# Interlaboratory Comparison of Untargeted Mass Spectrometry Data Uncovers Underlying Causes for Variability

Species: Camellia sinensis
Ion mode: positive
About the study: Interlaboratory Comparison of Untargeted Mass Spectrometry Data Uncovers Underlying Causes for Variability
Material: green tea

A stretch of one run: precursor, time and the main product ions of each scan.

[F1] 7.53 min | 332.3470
240.269 [10000] | 252.880 [5378] | 91.056 [3124] | 241.274 [1001] | 234.867 [624] | 249.882 [497] | 241.260 [488] | 254.817 [488]

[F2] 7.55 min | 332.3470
240.270 [10000] | 252.881 [6118] | 91.055 [2794] | 241.272 [2067] | 250.882 [1104] | 234.871 [975] | 253.869 [588] | 92.058 [571]

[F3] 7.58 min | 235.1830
179.107 [10000] | 195.933 [2474] | 195.089 [1642] | 180.112 [1216] | 154.905 [818] | 177.921 [809] | 197.927 [777] | 123.045 [530] | 136.932 [473] | 138.069 [457] | 57.069 [439]

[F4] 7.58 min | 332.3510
252.881 [10000] | 240.269 [9617] | 91.056 [4167] | 234.869 [2643] | 241.274 [1744] | 250.881 [1121] | 92.059 [545] | 58.068 [523] | 249.897 [518]

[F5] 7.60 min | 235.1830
179.107 [10000] | 195.931 [5831] | 195.088 [2304] | 180.110 [1792] | 154.904 [1524] | 197.927 [1420] | 177.920 [1293] | 57.070 [914] | 136.933 [722] | 138.069 [662] | 196.089 [538] | 156.899 [496] | 179.071 [492] | 136.892 [418] | 98.981 [351] | 177.053 [326] | 152.904 [301] | 172.915 [301]

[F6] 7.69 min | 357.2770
277.138 [10000] | 343.749 [9454] | 248.218 [9276] | 234.915 [8583]

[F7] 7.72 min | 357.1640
236.856 [10000] | 95.085 [5578] | 236.875 [3782] | 297.323 [3718] | 220.103 [3657] | 220.927 [3357] | 136.937 [3299] | 88.022 [3238] | 223.092 [3177] | 225.181 [3118] | 207.084 [2999] | 341.022 [2999] | 138.133 [2818] | 175.048 [2818] | 187.149 [2818] | 234.909 [2782] | 317.176 [2674] | 321.200 [2579]

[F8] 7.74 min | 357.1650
268.310 [10000] | 85.098 [5921] | 199.077 [5851] | 296.291 [4694] | 222.966 [4218] | 346.114 [4218] | 129.088 [4013] | 181.050 [3742] | 110.101 [3607] | 280.256 [3537] | 320.265 [3537] | 319.211 [3508] | 177.174 [3334] | 318.310 [3334] | 297.301 [3198] | 340.351 [3198] | 194.868 [2993] | 243.179 [2993]

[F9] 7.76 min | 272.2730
255.231 [10000] | 62.060 [6870] | 254.245 [2539] | 256.226 [1592] | 71.085 [1499] | 193.130 [1254] | 211.207 [1191] | 150.128 [989] | 256.240 [935] | 235.175 [867] | 95.086 [826] | 192.931 [626] | 193.145 [626] | 123.116 [586] | 81.071 [556] | 83.085 [474] | 193.910 [468] | 113.095 [439]

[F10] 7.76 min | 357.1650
320.259 [10000] | 139.079 [7827] | 258.247 [7520] | 274.847 [7425] | 236.866 [6720] | 120.052 [5817] | 343.253 [5702] | 127.058 [5518] | 339.260 [5416] | 314.206 [5215] | 172.076 [4915] | 268.304 [4816] | 252.115 [4513] | 237.087 [4414] | 276.875 [4414] | 297.260 [4414] | 233.039 [4312] | 233.151 [4012]

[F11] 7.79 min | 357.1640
106.047 [10000] | 319.223 [4920] | 237.109 [4784] | 236.858 [4752] | 286.161 [3317] | 271.187 [3033] | 137.136 [2794] | 316.195 [2794] | 138.104 [2699] | 275.892 [2699] | 297.302 [2653] | 139.038 [2605] | 164.927 [2558] | 109.101 [2274] | 135.116 [2226] | 234.869 [2226] | 268.310 [2179] | 276.061 [2179]

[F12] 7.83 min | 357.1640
234.910 [10000] | 234.872 [9748] | 136.930 [8112] | 317.210 [7356] | 216.074 [5911] | 319.230 [5720] | 113.075 [4338] | 297.295 [3834] | 149.102 [3585] | 318.839 [3585] | 178.117 [3459] | 276.133 [3082] | 343.221 [2956] | 166.064 [2893] | 272.203 [2830] | 320.270 [2830] | 72.037 [2631] | 276.074 [2578]

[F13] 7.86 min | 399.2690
199.073 [10000] | 299.161 [5669] | 101.097 [2710] | 143.010 [1317] | 83.086 [1260] | 357.147 [1235] | 200.077 [793] | 300.165 [685] | 358.150 [569] | 98.985 [443] | 243.100 [380] | 283.259 [327] | 225.089 [281] | 125.000 [270] | 102.100 [262] | 57.070 [241] | 359.144 [236] | 300.151 [217]

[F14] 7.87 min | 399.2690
199.074 [10000] | 299.162 [5181] | 101.096 [2261] | 83.086 [1350] | 143.011 [1080] | 357.145 [897] | 200.078 [782] | 300.166 [699] | 57.070 [396] | 243.099 [375] | 358.154 [348] | 98.986 [319] | 102.101 [255] | 125.002 [253]

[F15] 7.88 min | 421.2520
321.144 [10000] | 146.982 [2391] | 322.149 [1583] | 221.056 [1452] | 203.045 [1428] | 341.176 [730] | 343.137 [425]

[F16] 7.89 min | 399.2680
199.073 [10000] | 299.162 [3975] | 357.149 [1965] | 83.086 [1715] | 101.097 [1632] | 143.011 [1195] | 358.152 [1019] | 300.165 [923] | 98.986 [563] | 200.077 [503] | 283.265 [473] | 359.139 [396] | 57.069 [349] | 111.045 [341] | 243.103 [336] | 84.091 [260] | 201.083 [260] | 225.087 [260]

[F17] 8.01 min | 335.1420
252.881 [10000] | 254.873 [2624] | 234.871 [1252] | 254.888 [1179] | 279.069 [895] | 236.870 [682] | 309.857 [677] | 133.879 [627] | 249.147 [588] | 193.088 [582] | 151.147 [530] | 248.885 [515] | 303.305 [515] | 97.102 [504] | 83.081 [503] | 265.253 [408] | 89.084 [403] | 164.886 [392]

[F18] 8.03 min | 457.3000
211.134 [10000] | 129.055 [9282] | 229.144 [7495] | 111.045 [3364] | 83.086 [2444] | 439.270 [2008] | 339.179 [1920] | 147.066 [1805] | 212.136 [1597] | 141.091 [1243] | 193.122 [1158] | 101.060 [1095] | 329.236 [1005] | 139.040 [974] | 230.149 [738] | 130.058 [730] | 340.189 [710] | 357.193 [632]

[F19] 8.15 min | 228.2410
102.092 [10000] | 88.077 [8163] | 116.108 [6025] | 74.060 [2525] | 189.936 [2432] | 69.068 [1673] | 109.101 [1439]

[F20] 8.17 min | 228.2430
102.091 [10000] | 116.107 [5661] | 88.075 [4895] | 148.910 [3098] | 149.908 [2515] | 189.938 [1958] | 175.150 [1949] | 144.139 [1736] | 102.101 [1655] | 158.153 [1635] | 89.083 [1557] | 97.100 [1549] | 71.085 [1511] | 116.121 [1328] | 69.071 [1277] | 107.086 [1260] | 224.746 [1123] | 130.126 [1111]

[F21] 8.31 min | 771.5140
184.072 [10000] | 754.548 [3211] | 195.003 [3035]

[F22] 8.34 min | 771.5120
184.074 [10000] | 195.005 [5194] | 575.501 [4268] | 629.546 [2322] | 630.558 [2099] | 754.549 [2021] | 189.099 [1719] | 631.546 [1634] | 603.468 [1573] | 607.367 [1536]

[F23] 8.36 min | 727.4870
727.460 [10000] | 727.359 [104] | 727.535 [103] | 727.572 [55]

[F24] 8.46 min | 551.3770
535.451 [10000] | 536.460 [8311] | 371.174 [8265] | 283.173 [7335] | 371.150 [6494] | 89.062 [4350] | 372.167 [4284] | 239.243 [4272] | 337.183 [4000] | 133.088 [3872] | 97.102 [3494] | 535.472 [3432] | 357.148 [2815] | 177.119 [2792]

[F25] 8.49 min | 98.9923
80.973 [10000] | 79.971 [5198] | 58.988 [1955] | 94.034 [1527] | 62.079 [1287]

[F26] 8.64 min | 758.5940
184.074 [10000] | 185.076 [731] | 719.339 [500] | 371.165 [255] | 720.342 [232]

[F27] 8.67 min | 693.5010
481.364 [10000] | 421.350 [4589] | 482.368 [4159] | 499.381 [4143] | 422.350 [2318] | 500.380 [1877] | 439.356 [1422] | 441.287 [1275] | 597.485 [1033] | 311.247 [964] | 371.153 [888] | 297.228 [861]

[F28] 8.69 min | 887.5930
591.258 [10000] | 609.268 [6847] | 869.558 [4468] | 592.263 [4377] | 870.562 [3050] | 371.163 [2800] | 610.273 [2349] | 608.260 [1931] | 607.252 [1134] | 593.266 [946] | 871.557 [671] | 611.272 [555] | 372.168 [501] | 872.561 [212]

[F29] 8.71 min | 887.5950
591.258 [10000] | 609.269 [5867] | 869.553 [4357] | 592.264 [4253] | 870.557 [3837] | 371.165 [2050] | 610.270 [1872] | 608.255 [1785] | 593.268 [1076] | 607.252 [1058] | 871.562 [659] | 372.166 [644] | 611.274 [486] | 559.236 [213]

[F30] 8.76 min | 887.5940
591.262 [10000] | 609.271 [5273] | 869.556 [4515] | 592.265 [3790] | 870.561 [3326] | 371.163 [2115] | 610.278 [2092] | 608.255 [1344] | 607.258 [927] | 593.269 [714] | 871.559 [677] | 372.168 [627] | 611.269 [415] | 872.562 [203] | 559.233 [200] | 594.274 [200]
